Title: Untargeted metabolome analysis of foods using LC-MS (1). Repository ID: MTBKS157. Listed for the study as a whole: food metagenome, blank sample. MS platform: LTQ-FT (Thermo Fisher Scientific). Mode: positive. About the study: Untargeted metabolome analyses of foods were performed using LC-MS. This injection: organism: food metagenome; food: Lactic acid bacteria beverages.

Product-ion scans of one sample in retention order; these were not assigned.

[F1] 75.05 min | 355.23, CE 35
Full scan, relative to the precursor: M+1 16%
strong (>30%): 337.301
medium (5-30%): 313.856
weak (<5%): 225.172 331.775

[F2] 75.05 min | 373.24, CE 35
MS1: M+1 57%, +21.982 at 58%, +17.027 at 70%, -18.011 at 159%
strong (>30%): 355.254
medium (5-30%): 116.968 169.178 202.848 211.211 243.037 245.097 256.911 261.182 265.251 279.145 281.107 282.076 282.769 285.092 327.391 331.222 337.190 356.286 364.311
weak (<5%): 214.919 280.353 309.114

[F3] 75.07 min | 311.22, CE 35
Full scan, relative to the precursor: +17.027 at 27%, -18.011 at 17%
strong (>30%): 293.188
medium (5-30%): 253.173 275.220
weak (<5%): 139.086

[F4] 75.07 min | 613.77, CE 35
strong (>30%): 595.680 596.664
medium (5-30%): 247.082 256.215 309.359 326.143 360.978 365.145 381.000 411.655 415.124 423.160 432.998 451.521 478.651 486.232 498.011 504.784 515.678 527.417 555.503 559.340 570.528 571.559 576.929 578.361 583.888 604.477

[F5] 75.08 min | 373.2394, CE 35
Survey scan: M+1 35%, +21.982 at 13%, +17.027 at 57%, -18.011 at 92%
strong (>30%): 355.322
medium (5-30%): 161.133 197.188 199.017 225.200 265.121 279.139 281.245 282.837 312.320 327.064 329.165 342.290 345.371 354.694
weak (<5%): 145.018 253.097 261.206 297.238

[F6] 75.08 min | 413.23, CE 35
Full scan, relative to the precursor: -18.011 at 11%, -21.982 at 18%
strong (>30%): 240.991 395.235
medium (5-30%): 193.212 206.066 213.155 226.106 243.920 249.199 257.320 265.153 269.258 271.225 283.110 297.247 300.195 301.256 310.962 323.179 339.106 355.345 357.848 365.000 367.079 372.204 377.344
weak (<5%): 327.059

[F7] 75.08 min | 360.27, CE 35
strong (>30%): 275.236 324.960 342.151 343.065
medium (5-30%): 163.089 167.071 169.021 173.027 180.175 187.066 193.093 196.797 209.177 217.059 222.867 232.968 245.085 252.834 257.308 293.058 295.746 311.323 329.035 348.280
weak (<5%): 244.259 300.191 329.851 340.752

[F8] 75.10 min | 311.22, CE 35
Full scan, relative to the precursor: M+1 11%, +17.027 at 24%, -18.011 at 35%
strong (>30%): 293.190
medium (5-30%): 253.185 275.130
weak (<5%): 247.047 251.136

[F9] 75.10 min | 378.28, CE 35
strong (>30%): 360.231 361.078
medium (5-30%): 109.017 118.995 121.105 125.086 132.960 135.045 136.956 144.892 147.076 163.057 199.254 205.059 217.073 219.233 220.768 232.255 261.167 289.141 303.987 311.110 329.240 338.169 343.102 349.149 361.701 371.809

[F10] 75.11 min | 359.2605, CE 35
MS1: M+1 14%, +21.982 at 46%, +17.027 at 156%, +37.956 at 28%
strong (>30%): 252.240 275.230 310.896 341.706 342.336 343.136
medium (5-30%): 146.995 157.033 165.015 177.083 179.193 193.119 196.981 207.139 210.955 223.262 225.269 229.028 233.122 235.164 239.243 251.081 257.197 289.213 293.105 296.935 325.298 329.044

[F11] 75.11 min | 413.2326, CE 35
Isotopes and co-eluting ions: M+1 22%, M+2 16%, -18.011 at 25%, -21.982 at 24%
strong (>30%): 395.376
medium (5-30%): 207.142 209.081 212.031 235.286 240.093 241.095 243.216 255.169 268.334 269.187 271.161 283.146 285.139 293.271 296.260 311.217 319.071 325.358 341.165 353.243 355.164 366.861 371.137 372.172 377.253 394.712 404.353

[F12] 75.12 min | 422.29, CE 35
strong (>30%): 264.984 337.296 355.151 373.065 386.795 391.155 404.235 405.141
medium (5-30%): 161.130 179.067 182.876 187.241 200.970 216.943 221.282 223.139 229.076 241.244 257.147 260.911 263.098 279.099 297.251 339.322 347.113 357.375 369.085 412.135

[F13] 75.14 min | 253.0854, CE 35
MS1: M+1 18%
strong (>30%): 151.031 235.066
medium (5-30%): 128.880 177.080 182.183 197.126 207.033 209.030 217.137 238.087

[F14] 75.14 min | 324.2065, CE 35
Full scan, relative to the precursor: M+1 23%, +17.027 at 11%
strong (>30%): 268.151
weak (<5%): 212.055

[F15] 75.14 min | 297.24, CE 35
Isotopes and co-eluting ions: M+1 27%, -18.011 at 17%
strong (>30%): 279.082
medium (5-30%): 243.096 260.988
weak (<5%): 239.211

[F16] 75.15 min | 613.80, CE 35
strong (>30%): 353.322 365.450 389.741 423.409 426.240 432.878 456.425 506.977 553.539 564.295 577.858 595.355
medium (5-30%): 311.346 328.277 396.913 399.039 427.429 451.234 482.953 491.302 493.101 508.607 526.224 533.062 539.411 569.482 593.240 604.563

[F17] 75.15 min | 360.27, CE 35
strong (>30%): 275.231 292.937 324.923 342.207 342.957
medium (5-30%): 109.052 161.133 165.094 179.026 186.937 193.095 197.236 198.943 209.182 211.255 217.057 223.274 225.015 235.129 241.051 251.090 253.017 259.205 274.342 278.758 289.262 311.199 317.069

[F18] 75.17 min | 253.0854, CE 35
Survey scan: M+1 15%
strong (>30%): 151.024 235.124
medium (5-30%): 128.969 179.178 207.172 225.003 238.104
weak (<5%): 197.064

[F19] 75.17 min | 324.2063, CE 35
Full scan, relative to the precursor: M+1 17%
strong (>30%): 268.219

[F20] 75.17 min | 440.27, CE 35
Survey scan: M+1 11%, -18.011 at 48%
strong (>30%): 363.297 373.675 387.404 412.107 422.657
medium (5-30%): 173.218 174.980 185.172 255.186 259.024 277.182 334.189 396.150 423.488

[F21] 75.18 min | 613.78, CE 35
strong (>30%): 307.171 413.267 444.272 449.943 481.302 534.728 575.022 577.661 583.246 595.387 596.155 602.481 604.283
medium (5-30%): 237.105 277.229 308.223 337.268 341.383 342.943 406.774 466.445 482.327 511.443 514.246 539.365 553.468 560.199 571.982

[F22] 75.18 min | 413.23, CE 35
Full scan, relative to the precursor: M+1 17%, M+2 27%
strong (>30%): 395.037
medium (5-30%): 192.113 213.045 241.188 251.178 262.103 263.210 265.281 271.205 275.323 283.138 297.147 301.192 309.301 311.335 313.696 319.197 339.169 339.927 353.163 367.236 369.339 395.932
weak (<5%): 358.161

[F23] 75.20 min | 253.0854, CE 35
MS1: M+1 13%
strong (>30%): 150.953 235.258
medium (5-30%): 123.017 128.989 141.063 151.886 170.980 179.127 196.940 206.952 211.201 238.025
weak (<5%): 239.095

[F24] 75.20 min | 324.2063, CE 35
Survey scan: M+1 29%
strong (>30%): 268.134

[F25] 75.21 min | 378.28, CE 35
strong (>30%): 343.007 360.150 361.103
medium (5-30%): 113.139 136.991 145.010 152.896 163.185 165.065 168.912 183.098 207.227 210.866 215.020 216.825 225.063 277.210 288.718 291.312 294.144 301.131 304.247 319.242 321.894 347.291

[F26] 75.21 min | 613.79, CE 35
strong (>30%): 369.351 452.055 536.028 539.299 589.825 595.406 596.205
medium (5-30%): 321.395 395.231 410.832 429.303 433.098 575.888 586.668

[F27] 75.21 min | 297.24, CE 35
strong (>30%): 279.160
medium (5-30%): 197.111 207.255 209.106 211.063 224.987 243.056 252.876 260.975
weak (<5%): 279.971

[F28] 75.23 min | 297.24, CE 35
strong (>30%): 279.113
medium (5-30%): 237.246 242.991 260.872
weak (<5%): 210.954 218.993

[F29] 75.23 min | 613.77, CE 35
strong (>30%): 341.340 595.046 596.022 597.697
medium (5-30%): 177.185 201.156 347.410 380.792 387.747 412.412 431.174 440.695 483.391 484.206 487.048 504.913 540.493 541.485 553.569 554.403 560.933 567.059 571.028 573.515 578.229 582.782 591.664 604.416

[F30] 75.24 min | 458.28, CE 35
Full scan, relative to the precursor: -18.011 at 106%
strong (>30%): 423.121 440.388 441.280
medium (5-30%): 174.870 268.911 283.235 317.029 340.350 345.111 365.071 367.204 409.409 434.094
weak (<5%): 165.190 323.128 363.434 412.368 427.279

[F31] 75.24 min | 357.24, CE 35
strong (>30%): 339.313
medium (5-30%): 245.079 315.848
weak (<5%): 263.226 321.197

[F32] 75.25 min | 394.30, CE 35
strong (>30%): 304.366 376.330 377.373
medium (5-30%): 141.007 185.179 192.071 257.022 318.046 331.306 336.247 341.400 345.082 348.366 349.174 358.833 363.064 364.053
weak (<5%): 221.035

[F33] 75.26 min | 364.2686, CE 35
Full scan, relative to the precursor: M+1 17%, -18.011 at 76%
strong (>30%): 328.839 346.190 347.192
medium (5-30%): 120.863 131.140 132.979 155.118 158.123 163.063 165.115 178.943 180.898 183.153 223.250 251.101 260.194 277.296 282.710 304.043 305.243 327.372 333.084 334.766
weak (<5%): 135.177 166.102 184.956 187.156 294.347

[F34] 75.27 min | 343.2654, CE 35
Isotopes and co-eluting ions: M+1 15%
strong (>30%): 325.258
weak (<5%): 307.221

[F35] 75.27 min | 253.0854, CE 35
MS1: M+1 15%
strong (>30%): 150.968 235.170
medium (5-30%): 128.968 151.854 167.138 169.073 194.042 210.200 218.083 225.211 226.090 236.165 238.255 239.215
weak (<5%): 182.143

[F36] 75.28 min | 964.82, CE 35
strong (>30%): 749.658 856.219 884.562 901.241 926.431 928.609 946.865 947.655 964.828
medium (5-30%): 850.381 880.876 912.087

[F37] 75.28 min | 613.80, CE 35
strong (>30%): 482.037 577.635 595.215 596.066
medium (5-30%): 214.949 295.010 311.369 336.409 359.238 406.675 423.152 451.081 470.220 479.056 487.494 493.840 523.004 525.366 550.314 565.295 567.782 569.953 573.161 575.288 578.532 579.727 584.495 604.617

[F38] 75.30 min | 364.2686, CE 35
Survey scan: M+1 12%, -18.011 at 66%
strong (>30%): 346.115 347.281
medium (5-30%): 135.121 146.871 151.076 153.107 169.179 173.160 183.213 185.081 203.030 259.126 290.180 295.351 305.147 318.999 323.381 328.362 329.138 334.288 355.376
weak (<5%): 109.046 112.854 216.979 282.936

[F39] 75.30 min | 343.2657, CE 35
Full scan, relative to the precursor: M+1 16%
strong (>30%): 325.289
weak (<5%): 307.275

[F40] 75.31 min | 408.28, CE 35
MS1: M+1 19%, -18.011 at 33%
strong (>30%): 355.202 390.045 390.663
medium (5-30%): 123.088 171.222 210.146 217.923 265.157 268.991 285.110 323.230 341.289 359.090 372.772 376.913
weak (<5%): 279.268

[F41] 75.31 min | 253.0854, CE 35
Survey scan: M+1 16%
strong (>30%): 253.086
medium (5-30%): 150.957 152.094 236.196
weak (<5%): 82.982 110.949 129.050 146.813 150.049 154.055 163.168 185.093 193.867 207.189 212.222 217.232 218.034 225.007 226.154 235.209 236.936 238.206 245.086

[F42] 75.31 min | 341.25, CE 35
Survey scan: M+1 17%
strong (>30%): 323.291
medium (5-30%): 305.184

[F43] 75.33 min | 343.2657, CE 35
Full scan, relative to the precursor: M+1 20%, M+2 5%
strong (>30%): 325.286
medium (5-30%): 253.282

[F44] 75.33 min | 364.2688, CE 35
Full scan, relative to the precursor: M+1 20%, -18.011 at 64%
strong (>30%): 136.829 335.127 346.236 347.290
medium (5-30%): 126.932 127.915 134.829 149.126 183.071 199.202 203.127 274.269 277.231 295.197 305.076 315.184 354.929
weak (<5%): 125.153

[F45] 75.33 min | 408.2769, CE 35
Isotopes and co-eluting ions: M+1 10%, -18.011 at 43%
strong (>30%): 390.305 391.176
medium (5-30%): 203.238 214.987 292.350 318.185 322.362 323.331 341.297 348.836 355.122 358.797 362.202 369.161 373.370 375.895 380.201 399.157
weak (<5%): 235.101 265.078 378.382 397.441

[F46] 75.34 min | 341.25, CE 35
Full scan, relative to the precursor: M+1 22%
strong (>30%): 323.274
medium (5-30%): 305.279
weak (<5%): 261.747

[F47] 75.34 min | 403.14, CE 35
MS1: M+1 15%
strong (>30%): 373.155 388.128
medium (5-30%): 342.227 389.116
weak (<5%): 355.261

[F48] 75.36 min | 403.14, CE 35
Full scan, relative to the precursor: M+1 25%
strong (>30%): 373.205 388.183
medium (5-30%): 342.212 355.299 389.267

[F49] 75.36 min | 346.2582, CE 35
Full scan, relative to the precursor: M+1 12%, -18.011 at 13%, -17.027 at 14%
strong (>30%): 275.305 293.302 297.216 315.006 327.693
medium (5-30%): 120.938 151.200 195.146 196.831 203.159 211.059 221.113 224.988 228.819 232.028 234.263 241.262 251.243 253.204 254.960 267.218 268.908 279.009 283.113 289.157 300.993 302.165 305.167

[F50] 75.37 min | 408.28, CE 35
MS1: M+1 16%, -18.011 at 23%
strong (>30%): 390.276
medium (5-30%): 214.945 241.277 255.279 300.961 304.982 311.170 317.837 331.360 336.296 338.083 340.921 343.342 354.886 363.189 377.327 391.112
weak (<5%): 227.238

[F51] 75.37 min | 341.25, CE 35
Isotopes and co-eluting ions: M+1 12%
strong (>30%): 323.263
weak (<5%): 305.097
